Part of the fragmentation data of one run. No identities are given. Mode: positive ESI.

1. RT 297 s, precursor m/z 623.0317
# m/z | abundance
125.966 | 440
269.923 | 631
287.935 | 476
289.931 | 761
290.916 | 604
291.925 | 370
309.940 | 349
311.936 | 445
329.949 | 426
331.944 | 1312
333.941 | 414
351.950 | 936
353.948 | 459
373.955 | 510
391.968 | 370
393.964 | 2428
395.959 | 513
413.971 | 1685
415.966 | 1494
455.983 | 2194
457.978 | 660
475.990 | 2192
477.986 | 3938
478.987 | 356
540.004 | 10000
541.006 | 989
558.015 | 3275
623.031 | 9680

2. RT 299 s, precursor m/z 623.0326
# m/z | abundance
125.966 | 461
269.924 | 523
287.936 | 513
289.931 | 824
290.915 | 548
291.927 | 418
292.912 | 376
311.937 | 371
329.949 | 501
331.945 | 1447
333.939 | 472
351.952 | 1000
353.947 | 436
373.957 | 442
391.967 | 419
393.964 | 2673
395.959 | 431
413.971 | 1685
415.966 | 1475
455.984 | 2187
457.979 | 685
475.990 | 2524
477.985 | 3912
478.984 | 471
540.004 | 10000
541.006 | 1060
558.015 | 3229
623.032 | 9932

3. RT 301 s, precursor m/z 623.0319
# m/z | abundance
125.966 | 350
269.924 | 551
274.919 | 357
287.935 | 505
289.931 | 837
290.917 | 553
291.927 | 420
311.936 | 356
329.948 | 471
331.943 | 1322
333.942 | 401
351.951 | 938
353.948 | 476
373.957 | 452
393.964 | 2309
395.961 | 413
413.971 | 1560
415.966 | 1275
455.983 | 1933
457.978 | 636
475.990 | 2256
477.986 | 3800
478.985 | 463
540.004 | 10000
541.008 | 916
558.015 | 2955
559.015 | 354
623.032 | 9062

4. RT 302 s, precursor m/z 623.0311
# m/z | abundance
125.966 | 545
269.924 | 594
287.936 | 453
289.931 | 1096
290.916 | 494
291.927 | 466
329.948 | 503
331.944 | 1514
333.940 | 442
349.955 | 364
351.951 | 1155
352.936 | 365
353.948 | 622
373.956 | 595
391.968 | 353
393.964 | 2789
395.960 | 520
413.970 | 1737
415.966 | 1366
455.983 | 2192
457.979 | 746
475.990 | 2510
477.985 | 4166
540.004 | 10000
541.006 | 1180
558.015 | 3311
559.015 | 398
623.031 | 9727

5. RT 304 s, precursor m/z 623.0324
# m/z | abundance
125.966 | 491
269.924 | 499
274.920 | 347
287.935 | 461
289.931 | 718
290.916 | 483
291.927 | 460
311.938 | 446
329.948 | 429
331.944 | 1469
333.940 | 477
349.955 | 388
351.952 | 891
353.946 | 603
373.957 | 516
393.964 | 2552
395.959 | 514
413.970 | 1742
415.967 | 1448
455.983 | 2022
457.978 | 704
475.989 | 2390
477.986 | 4142
478.981 | 461
540.005 | 9875
541.006 | 1082
558.015 | 3428
623.032 | 10000

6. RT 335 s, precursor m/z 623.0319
# m/z | abundance
269.923 | 447
287.935 | 533
289.932 | 743
290.915 | 427
291.927 | 410
329.948 | 486
331.944 | 1245
333.939 | 504
349.958 | 363
351.950 | 862
353.950 | 518
373.955 | 469
393.963 | 2397
395.960 | 430
413.970 | 1685
415.967 | 1245
455.982 | 1936
457.978 | 561
475.990 | 2161
477.985 | 3680
478.984 | 377
540.004 | 10000
541.006 | 965
558.014 | 3200
623.032 | 9694

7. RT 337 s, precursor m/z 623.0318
# m/z | abundance
125.967 | 459
245.922 | 373
247.916 | 412
269.924 | 556
274.919 | 436
287.936 | 491
289.931 | 796
290.915 | 668
291.928 | 494
311.937 | 413
331.945 | 1466
333.941 | 459
351.953 | 1006
353.946 | 514
373.956 | 508
393.964 | 2712
395.963 | 453
413.971 | 1646
415.967 | 1508
455.983 | 2070
457.979 | 799
475.990 | 2358
477.986 | 4189
478.982 | 373
540.005 | 10000
541.005 | 1147
558.015 | 3418
623.032 | 9765

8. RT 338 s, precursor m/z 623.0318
# m/z | abundance
125.966 | 425
269.924 | 512
289.931 | 804
290.916 | 502
291.926 | 447
309.942 | 388
329.949 | 437
331.944 | 1410
333.939 | 432
349.954 | 393
351.952 | 831
353.949 | 405
373.957 | 444
391.970 | 444
393.964 | 2601
395.959 | 475
411.974 | 377
413.971 | 1660
415.966 | 1389
455.983 | 2039
457.978 | 501
475.990 | 2603
477.986 | 3831
478.986 | 525
540.004 | 10000
541.006 | 1080
558.015 | 3070
623.031 | 9428

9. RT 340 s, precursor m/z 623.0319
# m/z | abundance
125.966 | 502
248.965 | 367
269.924 | 454
274.919 | 425
287.936 | 539
289.931 | 793
290.915 | 496
329.948 | 469
331.944 | 1281
333.939 | 428
349.956 | 386
351.951 | 969
353.947 | 540
373.957 | 583
391.970 | 395
393.964 | 2221
395.961 | 404
413.971 | 1680
415.967 | 1403
455.983 | 2363
457.978 | 771
475.990 | 2208
477.985 | 3947
478.984 | 402
540.003 | 10000
541.006 | 1124
558.015 | 3129
623.032 | 9536

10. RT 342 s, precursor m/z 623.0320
# m/z | abundance
125.966 | 390
269.924 | 558
274.918 | 356
287.936 | 526
289.931 | 738
290.915 | 435
291.926 | 384
329.948 | 480
331.944 | 1374
333.941 | 492
351.951 | 778
352.933 | 357
353.947 | 482
373.956 | 426
393.963 | 2312
395.959 | 533
413.971 | 1570
415.966 | 1410
455.982 | 2004
457.978 | 583
475.990 | 1952
477.985 | 3747
478.984 | 355
540.003 | 9810
541.007 | 1131
558.014 | 3379
623.032 | 10000

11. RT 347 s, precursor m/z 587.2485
# m/z | abundance
497.273 | 604
519.258 | 10000
520.218 | 204
520.261 | 3035
521.269 | 531
558.014 | 1182

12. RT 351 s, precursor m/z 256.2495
# m/z | abundance
71.016 | 360
74.029 | 667
88.045 | 1447
102.063 | 842
116.078 | 696
256.248 | 10000

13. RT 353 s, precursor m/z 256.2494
# m/z | abundance
69.036 | 324
74.027 | 461
88.046 | 1954
89.049 | 388
102.063 | 1851
111.052 | 565
256.249 | 10000

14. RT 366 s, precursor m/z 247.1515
# m/z | abundance
107.031 | 703
120.053 | 773
124.061 | 10000
125.060 | 416
148.065 | 2056
154.050 | 1136
155.052 | 428
165.095 | 515
172.092 | 656

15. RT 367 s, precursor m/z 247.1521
# m/z | abundance
83.029 | 559
93.040 | 385
98.030 | 549
107.032 | 1626
124.061 | 10000
125.064 | 1221
148.063 | 2358
153.042 | 395
154.050 | 1159
165.091 | 610

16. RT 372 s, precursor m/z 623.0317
# m/z | abundance
125.967 | 577
245.923 | 516
269.922 | 518
274.918 | 514
287.935 | 521
289.931 | 1085
290.916 | 518
291.926 | 535
331.943 | 1136
333.938 | 566
351.951 | 1010
352.937 | 436
353.945 | 644
373.957 | 520
393.964 | 2582
395.960 | 423
413.969 | 1454
415.966 | 1500
455.982 | 2240
457.979 | 699
475.991 | 2602
477.986 | 4475
478.984 | 484
540.004 | 10000
541.006 | 1065
558.016 | 3219
559.019 | 400
623.032 | 9712

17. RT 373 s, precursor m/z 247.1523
# m/z | abundance
83.030 | 693
98.032 | 723
107.033 | 457
120.055 | 1226
124.061 | 10000
125.065 | 1090
148.063 | 3179
154.052 | 683
165.090 | 884
189.091 | 407

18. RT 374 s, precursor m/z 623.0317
# m/z | abundance
125.966 | 442
248.967 | 353
269.925 | 576
287.935 | 417
289.932 | 760
290.916 | 500
291.926 | 443
329.947 | 477
331.944 | 1282
333.940 | 540
351.951 | 1018
352.936 | 435
353.948 | 678
373.956 | 466
393.963 | 2504
395.960 | 434
413.971 | 1579
415.966 | 1263
455.983 | 1880
457.980 | 694
475.989 | 2521
477.985 | 4022
478.986 | 398
540.003 | 10000
541.008 | 1337
558.015 | 3141
559.019 | 357
623.032 | 9744

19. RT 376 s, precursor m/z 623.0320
# m/z | abundance
125.966 | 411
269.923 | 536
287.937 | 443
289.931 | 795
290.913 | 494
291.927 | 491
311.939 | 448
329.948 | 433
331.945 | 1418
333.939 | 606
351.951 | 991
353.946 | 489
373.957 | 434
391.967 | 359
393.964 | 2751
395.961 | 612
413.971 | 1695
415.966 | 1355
455.984 | 2409
457.980 | 622
475.990 | 2675
477.986 | 4217
478.979 | 425
540.004 | 10000
541.004 | 1264
558.015 | 3281
559.016 | 514
623.031 | 9925

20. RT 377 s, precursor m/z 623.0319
# m/z | abundance
125.967 | 470
267.926 | 398
269.925 | 553
289.932 | 904
290.915 | 446
291.927 | 458
311.937 | 396
329.949 | 515
331.944 | 1680
333.940 | 485
351.951 | 1109
353.947 | 516
373.957 | 567
391.970 | 432
393.964 | 2653
395.961 | 425
413.969 | 1653
415.967 | 1235
416.954 | 424
455.982 | 1868
457.979 | 626
475.991 | 2282
477.986 | 3831
540.004 | 10000
541.009 | 1203
558.015 | 3502
559.016 | 436
623.032 | 9678

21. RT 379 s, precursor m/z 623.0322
# m/z | abundance
125.966 | 432
267.927 | 452
269.923 | 581
274.919 | 462
287.934 | 496
289.931 | 863
290.914 | 607
291.927 | 611
311.937 | 414
329.948 | 544
331.943 | 1396
333.940 | 466
351.952 | 952
353.946 | 440
373.957 | 541
393.964 | 2541
395.960 | 411
413.971 | 1652
415.967 | 1750
455.984 | 1899
457.979 | 765
475.989 | 2625
477.985 | 4154
540.004 | 10000
541.007 | 1022
558.015 | 3373
559.020 | 495
623.032 | 9699

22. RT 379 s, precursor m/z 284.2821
# m/z | abundance
81.038 | 501
83.055 | 683
88.046 | 1134
102.062 | 1228
135.091 | 821
282.287 | 551
284.282 | 10000

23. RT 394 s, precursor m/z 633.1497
# m/z | abundance
172.958 | 188
184.870 | 432
200.934 | 188
214.948 | 281
223.044 | 309
225.040 | 185
227.023 | 194
228.970 | 238
300.050 | 196
329.231 | 373
355.065 | 208
356.064 | 272
357.060 | 348
633.149 | 10000

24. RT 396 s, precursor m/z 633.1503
# m/z | abundance
184.868 | 871
329.230 | 4329
330.236 | 468
355.062 | 435
357.065 | 523
359.018 | 321
361.020 | 518
631.497 | 353
633.149 | 10000

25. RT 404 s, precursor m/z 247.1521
# m/z | abundance
107.032 | 947
124.061 | 10000
125.064 | 582
148.064 | 2825
154.050 | 449
165.091 | 1127
189.093 | 217

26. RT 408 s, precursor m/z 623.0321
# m/z | abundance
125.966 | 491
269.924 | 554
274.920 | 391
287.934 | 546
289.930 | 797
290.916 | 568
291.927 | 544
292.912 | 397
329.947 | 418
331.944 | 1564
349.959 | 373
351.950 | 1145
353.948 | 614
373.959 | 467
391.967 | 415
393.964 | 2980
413.971 | 1872
415.966 | 1276
455.981 | 2159
457.979 | 752
475.991 | 2515
477.986 | 3999
478.983 | 362
540.003 | 10000
541.006 | 1114
558.015 | 3322
559.018 | 422
623.033 | 9293

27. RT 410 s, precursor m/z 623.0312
# m/z | abundance
125.966 | 528
269.922 | 427
287.934 | 572
289.932 | 812
290.914 | 645
311.938 | 366
329.949 | 459
331.945 | 1111
349.958 | 344
351.951 | 966
353.948 | 439
354.929 | 328
373.957 | 539
393.963 | 2101
395.959 | 384
411.977 | 348
413.969 | 1417
415.965 | 1199
455.983 | 1709
457.978 | 682
475.990 | 1933
477.985 | 4195
478.982 | 376
540.004 | 10000
541.006 | 1083
558.014 | 3166
559.019 | 379
623.031 | 8939

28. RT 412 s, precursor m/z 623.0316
# m/z | abundance
287.934 | 458
289.931 | 634
290.914 | 425
331.943 | 1294
351.953 | 774
393.963 | 1767
395.956 | 406
413.972 | 1233
415.966 | 1155
416.952 | 403
455.981 | 1716
457.982 | 501
475.988 | 1913
477.985 | 3854
478.988 | 399
540.004 | 8506
541.008 | 996
558.014 | 3446
623.031 | 10000

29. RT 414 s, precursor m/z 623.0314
# m/z | abundance
269.921 | 453
287.934 | 432
289.932 | 654
290.917 | 495
311.940 | 442
329.948 | 509
331.943 | 952
333.939 | 389
351.951 | 999
353.946 | 464
371.961 | 524
373.958 | 446
393.963 | 2577
395.957 | 466
413.973 | 1584
415.965 | 1441
416.957 | 429
455.983 | 1967
457.978 | 552
475.989 | 2788
477.986 | 3361
478.978 | 395
540.004 | 9480
541.004 | 1268
558.016 | 3350
559.021 | 459
623.032 | 10000

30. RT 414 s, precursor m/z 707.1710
# m/z | abundance
184.870 | 222
200.933 | 101
209.926 | 101
214.948 | 226
223.048 | 158
228.968 | 161
268.984 | 122
284.999 | 113
320.859 | 115
355.060 | 148
357.055 | 203
358.051 | 106
360.025 | 101
361.022 | 101
372.092 | 133
439.194 | 188
495.266 | 375
496.265 | 182
551.323 | 551
552.330 | 171
607.395 | 344
608.390 | 198
663.452 | 300
664.457 | 149
705.380 | 289
707.171 | 10000

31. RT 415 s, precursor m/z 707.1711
# m/z | abundance
90.948 | 183
107.938 | 191
184.870 | 195
186.975 | 170
214.952 | 284
224.048 | 157
228.966 | 142
254.967 | 131
355.059 | 281
356.061 | 238
357.056 | 195
361.019 | 161
439.198 | 131
495.262 | 454
551.322 | 569
607.387 | 623
663.459 | 230
664.456 | 183
705.377 | 198
707.170 | 10000

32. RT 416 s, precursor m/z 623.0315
# m/z | abundance
269.924 | 488
274.919 | 403
289.930 | 677
290.918 | 391
311.939 | 469
331.945 | 1056
333.938 | 365
351.951 | 680
373.953 | 423
391.969 | 418
393.964 | 2380
395.960 | 374
413.970 | 1595
415.967 | 1365
455.983 | 2022
457.980 | 664
475.989 | 2213
477.984 | 3748
478.986 | 478
540.004 | 9709
541.007 | 1048
558.015 | 3326
623.031 | 10000

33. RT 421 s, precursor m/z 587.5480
# m/z | abundance
64.944 | 155
104.965 | 227
107.937 | 229
128.927 | 225
177.028 | 143
184.869 | 633
185.871 | 136
240.949 | 155
284.807 | 145
475.999 | 153
519.258 | 4248
520.263 | 1292
521.262 | 291
585.450 | 136
587.548 | 10000

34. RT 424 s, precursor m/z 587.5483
# m/z | abundance
104.962 | 101
172.958 | 96
176.992 | 81
184.870 | 334
186.975 | 154
214.950 | 80
242.832 | 114
268.988 | 77
284.830 | 91
519.258 | 2566
520.261 | 1099
521.266 | 177
558.021 | 130
584.313 | 123
585.444 | 283
587.547 | 10000

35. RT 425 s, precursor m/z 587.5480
# m/z | abundance
90.948 | 86
132.963 | 77
172.959 | 166
184.868 | 225
186.973 | 112
193.067 | 80
214.949 | 67
304.960 | 69
519.258 | 2253
520.265 | 825
521.267 | 252
585.434 | 195
587.548 | 10000

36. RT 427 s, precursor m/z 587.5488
# m/z | abundance
172.960 | 111
184.870 | 206
186.869 | 52
200.934 | 89
214.950 | 124
215.952 | 64
230.924 | 56
240.950 | 84
266.877 | 53
323.151 | 55
346.775 | 120
519.258 | 1774
520.262 | 685
521.262 | 92
585.442 | 109
585.487 | 67
585.529 | 94
587.548 | 10000

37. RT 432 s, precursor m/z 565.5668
# m/z | abundance
104.964 | 1971
128.928 | 566
172.962 | 827
184.870 | 2437
214.950 | 592
228.973 | 458
278.101 | 420
281.283 | 1553
282.265 | 10000
283.273 | 2207
284.280 | 732
284.804 | 471
299.295 | 1908
309.314 | 1304
310.299 | 8921
311.303 | 2411
327.327 | 2125
562.376 | 496
563.357 | 1056

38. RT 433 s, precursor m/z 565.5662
# m/z | abundance
104.964 | 436
158.939 | 535
172.959 | 488
176.996 | 416
184.871 | 1278
186.977 | 436
214.950 | 545
226.862 | 343
281.285 | 1854
282.267 | 10000
283.273 | 2239
284.280 | 764
284.806 | 395
299.295 | 1741
309.316 | 1964
310.300 | 9214
311.301 | 1699
312.316 | 436
327.327 | 2031
328.334 | 499
563.381 | 681
565.567 | 488

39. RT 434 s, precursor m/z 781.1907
# m/z | abundance
116.115 | 327
158.941 | 479
214.950 | 244
240.955 | 263
266.880 | 273
286.996 | 235
356.061 | 232
357.055 | 276
587.552 | 292
779.376 | 216
781.191 | 10000

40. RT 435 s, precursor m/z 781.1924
# m/z | abundance
116.116 | 374
172.957 | 174
185.869 | 153
214.950 | 209
225.048 | 209
229.062 | 153
240.958 | 156
284.999 | 307
519.253 | 156
587.551 | 177
781.193 | 10000

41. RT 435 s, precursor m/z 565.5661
# m/z | abundance
104.964 | 1073
107.940 | 344
158.944 | 385
172.960 | 1052
184.867 | 1417
214.950 | 651
281.280 | 2443
282.266 | 8760
283.269 | 1730
299.294 | 1969
300.295 | 844
309.314 | 2542
310.300 | 10000
311.303 | 2744
327.327 | 1411
328.330 | 745
562.360 | 526
562.399 | 641
563.371 | 677
563.427 | 500
565.566 | 812

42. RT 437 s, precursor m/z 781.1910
# m/z | abundance
116.118 | 516
184.867 | 294
186.977 | 355
286.998 | 337
299.053 | 480
355.063 | 315
356.056 | 283
357.055 | 351
361.012 | 308
373.085 | 301
519.259 | 480
587.540 | 373
781.190 | 10000

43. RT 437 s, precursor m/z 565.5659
# m/z | abundance
104.965 | 811
158.941 | 383
172.958 | 393
176.993 | 398
184.871 | 825
186.974 | 427
209.927 | 476
214.952 | 417
242.831 | 354
281.283 | 1719
282.267 | 9141
283.268 | 1316
299.297 | 1335
300.296 | 442
309.314 | 2058
310.300 | 10000
311.300 | 2588
312.309 | 521
327.329 | 2131
328.334 | 693
563.375 | 928
565.567 | 668

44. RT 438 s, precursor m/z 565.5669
# m/z | abundance
104.964 | 1012
132.963 | 485
158.943 | 501
172.956 | 496
184.870 | 1234
186.973 | 632
214.953 | 390
221.101 | 359
226.939 | 496
240.948 | 575
252.862 | 390
281.282 | 1787
282.265 | 8745
283.272 | 2294
284.802 | 374
299.294 | 1713
309.315 | 2067
310.299 | 10000
311.301 | 1644
312.311 | 606
327.329 | 1851
328.325 | 490
563.287 | 411
563.371 | 986
565.564 | 627

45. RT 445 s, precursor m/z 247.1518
# m/z | abundance
83.028 | 338
107.033 | 589
120.054 | 302
124.061 | 10000
125.064 | 746
148.063 | 1838
149.067 | 269
165.092 | 1120
189.093 | 332

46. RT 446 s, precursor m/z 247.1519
# m/z | abundance
83.028 | 333
107.032 | 1032
124.061 | 10000
125.062 | 412
148.063 | 2039
165.092 | 739
189.094 | 375

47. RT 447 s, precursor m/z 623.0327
# m/z | abundance
107.940 | 511
132.963 | 528
172.959 | 766
184.867 | 1030
200.934 | 1035
245.920 | 630
269.923 | 872
274.920 | 608
287.931 | 581
289.933 | 964
290.914 | 669
311.934 | 511
329.951 | 581
331.942 | 898
351.951 | 819
373.958 | 810
393.967 | 2258
413.970 | 1686
415.964 | 1391
455.985 | 1677
457.982 | 960
475.987 | 2242
477.985 | 4200
540.003 | 10000
541.010 | 1061
558.014 | 2734
620.434 | 894
623.030 | 9368

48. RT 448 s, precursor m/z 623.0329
# m/z | abundance
172.960 | 801
184.871 | 1061
200.934 | 489
214.951 | 1187
240.953 | 875
267.929 | 517
289.930 | 875
329.946 | 479
331.944 | 1508
351.949 | 679
353.942 | 554
373.959 | 596
393.967 | 1447
413.970 | 1596
415.964 | 1760
455.982 | 1833
457.976 | 917
475.991 | 2383
477.989 | 3471
478.986 | 512
485.352 | 498
540.003 | 10000
541.008 | 1680
553.460 | 1107
558.016 | 2517
620.448 | 498
621.424 | 670
623.032 | 9731

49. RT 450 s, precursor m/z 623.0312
# m/z | abundance
123.014 | 621
125.966 | 604
158.939 | 627
172.957 | 915
184.870 | 1451
185.871 | 644
200.933 | 554
214.949 | 638
240.951 | 915
287.934 | 757
289.927 | 921
331.947 | 1332
349.958 | 621
351.949 | 627
373.957 | 599
393.961 | 2219
413.968 | 1079
415.964 | 1000
455.978 | 1672
457.977 | 683
475.989 | 3699
477.984 | 2966
540.004 | 9506
541.008 | 1192
553.453 | 808
558.014 | 2599
621.422 | 1203
623.033 | 10000

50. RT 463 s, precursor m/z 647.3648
# m/z | abundance
90.947 | 139
134.979 | 89
158.942 | 277
172.958 | 294
184.867 | 160
186.980 | 116
214.951 | 180
226.935 | 160
228.963 | 92
240.953 | 146
266.883 | 110
519.259 | 100
585.476 | 101
585.526 | 87
644.372 | 104
645.338 | 167
645.431 | 139
645.507 | 176
647.365 | 10000

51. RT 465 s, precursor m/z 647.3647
# m/z | abundance
90.946 | 51
104.963 | 87
158.942 | 113
172.958 | 134
184.872 | 62
186.978 | 59
200.930 | 63
228.966 | 101
240.952 | 69
252.864 | 54
645.500 | 70
645.540 | 53
647.365 | 10000

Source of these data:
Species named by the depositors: Skin microbe isolates
Mass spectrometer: impact HD
This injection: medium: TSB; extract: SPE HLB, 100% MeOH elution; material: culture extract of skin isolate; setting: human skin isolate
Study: Human Skin Microbiome Isolates
Keywords: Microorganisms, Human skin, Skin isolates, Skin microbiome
